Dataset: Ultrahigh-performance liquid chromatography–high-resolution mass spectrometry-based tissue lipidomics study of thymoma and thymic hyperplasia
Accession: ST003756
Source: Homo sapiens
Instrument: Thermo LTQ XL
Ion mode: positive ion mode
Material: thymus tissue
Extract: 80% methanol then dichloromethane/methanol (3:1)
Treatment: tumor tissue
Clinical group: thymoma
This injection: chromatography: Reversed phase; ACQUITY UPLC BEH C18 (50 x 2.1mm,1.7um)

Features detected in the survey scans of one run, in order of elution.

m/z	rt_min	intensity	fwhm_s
1090.095	15.16	7.8e4	7
592.601	15.16	4.8e4	8
1141.163	15.16	1.9e4	7
665.690	15.17	9.6e4	10
118.233	15.17	8.0e4	6
118.345	15.17	5.9e4	6
1142.168	15.17	2.2e4	6
196.851	15.17	2.2e4	13
614.583	15.17	1.6e4	6
198.736	15.17	1.5e4	13
676.621	15.17	1.5e4	7
693.720	15.17	1.4e4	11
273.493	15.17	1.2e4	12
852.644	15.19	1.6e4	6
910.746	15.19	1.4e4	15
799.835	15.19	1.4e4	5
726.637	15.19	1.2e4	8
802.629	15.20	6.3e4	6
934.287	15.20	4.5e4	6
100.697	15.20	2.9e4	4
533.525	15.20	2.6e4	10
822.715	15.20	1.6e4	12
585.578	15.20	1.6e4	10
532.503	15.20	1.6e4	8
650.651	15.20	1.6e4	8
637.679	15.20	1.5e4	14
1124.137	15.22	2.8e4	9
794.684	15.22	1.8e4	13
604.611	15.22	1.6e4	7
533.519	15.22	1.4e4	15
690.693	15.22	1.1e4	12
812.695	15.23	5.3e4	6
922.767	15.23	1.6e4	10
650.642	15.25	2.3e4	5
578.596	15.25	2.1e4	7
734.641	15.25	2.0e4	10
620.632	15.25	1.3e4	7
584.574	15.27	4.0e4	12
689.689	15.27	2.3e4	13
1092.112	15.27	1.6e4	5
950.800	15.27	1.5e4	13
535.544	15.27	1.2e4	9
577.601	15.28	2.9e4	7
710.641	15.28	2.8e4	8
586.590	15.28	1.2e4	9
663.569	15.30	3.1e4	8
708.627	15.31	5.5e4	7
762.658	15.31	1.1e4	10
977.817	15.31	1.1e4	16
906.728	15.33	1.9e4	9
982.804	15.33	1.3e4	20
830.698	15.35	6.5e4	8
904.758	15.35	6.5e4	11
906.774	15.35	4.9e4	10
856.712	15.35	3.0e4	8
591.580	15.35	3.0e4	7
962.778	15.35	1.6e4	16
829.712	15.35	1.3e4	12
610.590	15.35	1.1e4	10
958.805	15.36	1.0e5	11
934.805	15.36	8.3e4	10
930.774	15.36	7.6e4	11
960.820	15.36	7.3e4	10
880.713	15.36	6.4e4	8
596.595	15.36	2.7e4	56
984.775	15.36	2.2e4	8
636.627	15.36	1.9e4	8
976.814	15.36	1.9e4	13
662.643	15.38	1.2e4	17
565.565	15.40	3.1e4	7
724.525	15.41	5.3e4	8
694.632	15.41	5.1e4	8
546.559	15.41	4.5e4	8
889.766	15.41	2.9e4	13
651.674	15.41	1.6e4	10
502.291	15.41	1.5e4	6
1005.795	15.41	1.5e4	8
254.284	15.41	1.2e4	6
818.588	15.41	1.2e4	13
642.602	15.43	9.0e4	11
696.648	15.43	4.6e4	7
964.794	15.43	2.5e4	31
624.627	15.43	2.2e4	35
990.809	15.43	1.8e4	18
993.828	15.43	1.6e4	34
722.663	15.43	1.2e4	8
684.612	15.45	3.0e4	16
984.819	15.45	1.8e4	19
736.657	15.45	1.6e4	6
720.647	15.45	1.6e4	7
750.540	15.45	1.4e4	9
679.706	15.46	4.3e4	8
840.685	15.48	1.0e5	6
383.330	15.48	1.2e4	6
712.643	15.50	2.7e4	12
898.723	15.50	1.5e4	9
991.813	15.50	1.3e4	17
874.321	15.51	1.7e4	8
940.795	15.53	1.0e5	12
912.763	15.53	5.2e4	13
